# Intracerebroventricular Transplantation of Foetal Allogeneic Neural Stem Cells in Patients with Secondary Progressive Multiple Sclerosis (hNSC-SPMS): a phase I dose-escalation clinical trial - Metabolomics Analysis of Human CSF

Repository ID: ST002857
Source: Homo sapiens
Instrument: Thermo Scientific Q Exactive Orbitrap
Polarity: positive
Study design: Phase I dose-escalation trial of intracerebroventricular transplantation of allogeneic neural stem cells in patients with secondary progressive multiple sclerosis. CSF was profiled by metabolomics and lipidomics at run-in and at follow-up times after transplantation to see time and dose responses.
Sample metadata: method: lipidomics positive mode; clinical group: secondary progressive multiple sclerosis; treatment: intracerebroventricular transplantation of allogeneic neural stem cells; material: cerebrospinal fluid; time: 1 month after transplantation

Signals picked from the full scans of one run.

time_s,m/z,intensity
191,206.1752,1.8e4
191,155.1180,1.4e4
193,512.5041,6.4e4
193,764.5742,4.0e4
193,216.0909,3.5e4
193,166.0515,2.5e4
193,279.1845,2.5e4
193,237.0647,1.9e4
193,364.0767,1.7e4
194,279.1481,1.4e5
194,550.6289,1.1e5
194,263.1343,6.8e4
194,184.0569,4.2e4
194,241.1228,3.1e4
194,204.0525,1.5e4
194,197.0791,1.4e4
195,263.1453,8.5e4
195,218.1066,7.8e4
195,237.1011,6.8e4
195,247.1140,5.5e4
195,222.1243,3.4e4
195,139.9880,3.1e4
195,496.3404,1.7e4
195,161.0145,1.7e4
197,551.5037,3.8e4
197,303.0526,2.9e4
197,217.1113,2.8e4
197,203.0340,2.4e4
198,540.5354,9.8e4
198,337.0578,1.8e4
199,218.0702,1.1e5
199,204.0902,6.2e4
199,219.0655,4.6e4
199,160.0456,4.2e4
199,199.0392,3.7e4
199,243.1191,3.6e4
199,279.1231,2.4e4
199,200.0345,2.3e4
199,263.1521,2.0e4
199,198.0802,1.8e4
199,265.1752,1.7e4
201,203.0880,1.6e5
201,345.0997,7.1e4
201,237.1375,5.7e4
201,612.9849,3.6e4
201,263.0917,3.4e4
201,266.1450,2.3e4
201,179.0478,2.3e4
201,177.0184,2.2e4
201,221.0447,2.0e4
201,570.4579,1.9e4
201,159.0077,1.5e4
201,240.0757,1.4e4
202,175.0643,7.9e4
202,579.5349,7.1e4
202,614.5721,4.9e4
202,321.0535,1.8e4
202,175.9854,1.5e4
203,568.5665,4.4e4
203,601.4872,3.3e4
204,363.1567,4.5e4
204,341.3054,3.6e4
204,656.5822,3.4e4
204,277.1689,2.9e4
204,738.5912,2.5e4
206,423.2141,9.4e4
206,607.5658,6.4e4
206,642.6033,5.1e4
206,205.0858,3.9e4
206,259.0967,1.7e4
206,297.2426,1.6e4
207,647.4590,6.4e4
207,596.5980,2.9e4
207,265.1434,2.1e4
207,157.0973,1.7e4
208,684.6135,3.5e4
208,1054.2969,3.4e4
208,764.5741,2.1e4
208,221.1346,1.9e4
208,381.2977,1.8e4
210,1128.3158,3.5e4
210,203.0628,2.8e4
210,220.0700,1.4e4
210,279.2320,1.3e4
211,660.6141,1.2e5
211,300.9464,8.0e4
211,530.9820,7.1e4
211,515.0080,6.4e4
211,433.0048,6.0e4
211,218.9434,3.4e4
211,239.0757,3.3e4
211,1203.3364,3.3e4
211,628.9588,3.3e4
211,694.9876,2.8e4
211,597.0110,2.8e4
211,382.9495,2.6e4
211,665.5694,1.8e4
211,457.1367,1.8e4
211,353.2667,1.5e4
211,186.1489,1.4e4
212,727.6816,7.7e4
212,531.2722,2.3e4
212,706.2107,1.7e4
212,288.2533,1.6e4
214,685.6359,2.9e4
214,457.1536,1.9e4
215,740.6757,3.4e4
215,657.6045,2.7e4
215,261.1485,2.6e4
215,699.6502,2.4e4
215,266.1198,2.0e4
215,156.0422,1.9e4
216,441.2249,1.6e5
216,448.9786,7.6e4
216,483.2720,6.7e4
216,768.7072,5.4e4
216,464.9527,5.2e4
216,804.7109,4.5e4
216,674.6297,3.9e4
216,562.9297,3.2e4
216,424.2176,2.5e4
216,316.9204,2.4e4
217,381.1673,1.6e5
217,782.7232,5.3e4
217,480.9267,2.6e4
217,679.0137,2.0e4
217,809.6667,1.9e4
217,644.9325,1.7e4
217,556.4423,1.4e4
217,197.1286,1.3e4
219,769.6741,1.2e5
219,796.7387,7.9e4
219,546.9559,5.6e4
219,453.2249,2.5e4
219,311.3138,1.9e4
219,423.1778,1.6e4
220,186.9957,7.0e4
220,810.7544,5.8e4
220,202.9694,5.2e4
220,822.7546,3.4e4
220,848.7700,3.1e4
220,710.9615,2.2e4
221,824.7700,9.5e4
221,902.8164,4.1e4
221,471.2144,3.7e4
221,876.8012,3.7e4
221,850.7850,3.3e4
221,340.3578,1.5e4
221,523.0971,1.3e4
221,285.2424,1.2e4
221,493.4082,1.2e4
223,838.7856,2.8e4
223,416.2151,2.2e4
223,154.0975,1.3e4
224,284.9724,1.6e5
224,968.7699,5.0e4
224,852.8016,4.2e4
224,366.9757,3.1e4
224,161.0960,3.0e4
224,559.4939,2.4e4
224,136.9402,2.3e4
224,202.1802,2.2e4
224,379.1304,1.6e4
224,174.1490,1.5e4
224,241.2163,1.4e4
224,279.2318,1.4e4
224,540.4476,1.1e4
224,160.1332,1.1e4
225,489.2250,9.8e4
225,880.8321,2.7e4
225,342.1782,2.0e4
225,1119.0008,1.1e4
225,329.1746,1.1e4
227,526.3166,1.8e5
227,157.0973,1.3e4
228,937.8610,9.3e4
228,972.8990,6.2e4
228,252.1674,4.2e4
228,241.1733,1.7e4
228,142.1227,1.7e4
228,721.4137,1.6e4
228,210.1018,1.4e4
229,479.3200,1.5e5
229,448.2694,7.9e4
229,312.3261,2.4e4
229,344.3524,1.5e4
229,322.3186,1.3e4
231,660.3530,5.5e4
231,316.3212,3.2e4
231,526.2818,2.6e4
231,414.1853,1.6e4
231,168.0373,1.4e4
231,590.4265,1.0e4
232,1116.9966,2.0e4
232,794.4466,1.5e4
236,240.2323,1.3e4
237,679.3670,1.6e4
237,300.1676,1.4e4
238,1285.1832,1.1e4
240,467.2434,2.4e4
240,227.0832,2.1e4
240,470.2538,1.3e4
240,420.3185,1.3e4
240,546.3998,1.1e4
240,239.2248,1.1e4
241,431.2430,1.1e5
241,323.1642,1.1e4
241,744.2597,9.6e3
244,454.2355,1.2e4
246,372.3192,1.3e4
247,642.3425,5.8e4
247,205.0038,5.0e4
247,394.1797,4.1e4
247,702.3996,3.0e4
247,450.2489,2.5e4
247,519.2358,1.2e4
249,257.2668,1.7e5
249,396.2287,6.7e4
249,412.1885,4.3e4
249,432.2467,2.7e4
249,764.1786,1.4e4
250,222.1004,1.3e4
250,475.0918,1.2e4
251,202.0675,2.0e4
253,220.1696,1.6e4
254,595.2026,1.9e4
254,131.1625,1.3e4
254,184.1333,1.1e4
255,420.2463,9.0e4
255,478.2808,5.1e4
255,502.2356,3.0e4
255,401.2322,2.4e4
255,383.2217,2.2e4
255,449.1488,1.3e4
257,341.1749,6.9e4
257,184.1890,6.6e4
257,378.2179,6.1e4
257,441.1757,4.3e4
257,173.0962,3.9e4
257,462.2937,3.5e4
257,480.3229,2.9e4
257,201.0720,2.7e4
257,240.1026,1.9e4
257,219.0739,1.7e4
257,258.2703,1.5e4
257,161.0407,1.5e4
257,396.1751,1.4e4
257,238.0802,1.2e4
257,344.1042,1.2e4
257,722.5067,1.2e4
258,527.1861,1.8e4
258,594.1578,1.4e4
259,436.2336,1.4e5
259,135.0805,1.1e5
259,477.1891,6.1e4
259,360.2078,5.6e4
259,479.1856,2.9e4
259,575.3199,2.4e4
259,546.4004,1.7e4
259,211.1935,1.4e4
259,556.4421,1.3e4
259,703.4069,1.2e4
260,274.2741,6.0e4
260,158.1540,1.9e4
260,444.1503,1.6e4
260,285.0663,1.4e4
260,203.0960,1.4e4
260,245.1859,1.3e4
262,501.2332,3.1e4
262,421.2498,1.9e4
262,399.1655,1.7e4
262,575.1051,1.6e4
262,156.1384,1.5e4
263,169.1700,2.2e5
263,220.1030,7.2e4
263,437.1387,6.5e4
263,574.3165,5.8e4
263,430.2589,3.5e4
263,184.1697,3.3e4
263,417.1323,3.3e4
263,493.2586,2.9e4
263,420.2647,2.8e4
263,257.1683,2.6e4
263,493.1665,2.3e4
263,224.0978,1.5e4
263,238.0696,1.3e4
263,475.0915,1.2e4
264,251.1642,2.5e5
264,461.2898,1.2e5
264,170.1540,3.5e4
264,263.1520,2.9e4
264,504.2080,2.5e4
264,220.1394,1.9e4
266,299.1642,6.1e4
266,419.2264,4.0e4
266,794.4464,1.6e4
266,454.2361,1.5e4
266,590.4267,1.4e4
267,485.2729,2.3e5
267,419.2620,1.5e5
267,251.1279,6.7e4
267,470.1348,3.0e4
267,313.1435,2.5e4
267,473.2897,2.4e4
267,468.3898,2.0e4
267,526.1908,1.6e4
267,379.1305,1.6e4
267,240.0759,1.5e4
267,540.4471,1.4e4
267,146.1176,1.4e4
267,669.2214,1.4e4
267,171.1128,1.2e4
268,527.3200,6.7e4
268,238.1054,3.2e4
268,661.3577,2.7e4
268,538.3166,2.6e4
268,415.1525,2.0e4
268,387.1804,1.7e4
268,279.2320,1.5e4
268,595.2021,1.5e4
268,240.2324,1.4e4
270,262.1500,1.7e5
270,264.1476,3.5e4
270,198.1854,1.9e4
270,419.2068,1.9e4
271,130.1592,1.3e5
271,271.0506,4.0e4
271,413.2323,3.0e4
271,472.1316,2.6e4
271,438.1416,2.3e4
271,399.3468,1.7e4
271,266.1196,1.6e4
271,498.2490,1.4e4
271,157.9746,1.4e4
272,141.1387,9.1e4
272,226.1802,4.1e4
272,437.2372,3.4e4
272,203.0932,3.4e4
272,200.1646,2.5e4
272,463.1625,2.4e4
272,397.1420,2.2e4
272,460.1278,2.0e4
272,430.2436,1.6e4
272,184.1333,1.2e4
273,435.1421,1.5e5
273,438.2758,3.9e4
273,212.0373,2.6e4
273,528.3227,1.6e4
273,382.9495,1.5e4
275,228.0197,4.0e4
275,290.2690,3.5e4
275,490.3164,3.2e4
275,204.1165,3.1e4
275,248.0506,2.0e4
275,547.2249,1.7e4
275,223.0964,1.2e4
276,290.0816,7.2e4
276,225.1962,5.1e4
276,449.2733,2.7e4
276,734.3896,2.2e4
276,762.4571,1.9e4
276,424.3635,1.8e4
276,401.1959,1.8e4
276,351.0013,1.5e4
276,283.0472,1.3e4
277,525.1890,3.7e4
277,439.1886,1.5e4
277,556.4422,1.5e4
277,131.1625,1.4e4
279,418.2225,1.5e5
279,720.4101,3.7e4
279,193.0065,2.6e4
279,478.1917,2.6e4
279,225.2091,2.2e4
279,457.1992,2.0e4
279,284.1857,1.7e4
279,219.0740,1.5e4
280,204.0198,3.1e4
280,433.1084,2.7e4
280,643.3463,2.6e4
280,497.1538,1.9e4
280,359.1856,1.5e4
280,343.2954,1.4e4
281,437.2729,2.2e5
281,247.0507,1.8e5
281,198.2046,9.5e4
281,302.3053,1.8e4
281,614.4837,1.6e4
281,156.1020,1.2e4
283,167.1543,7.4e4
283,462.1610,6.4e4
283,436.1447,4.9e4
283,248.0348,2.9e4
283,156.1577,2.9e4
283,170.1652,1.9e4
284,451.1196,5.7e4
284,478.1386,4.5e4
284,678.3636,3.7e4
284,470.0902,1.7e4
285,459.1866,1.0e5
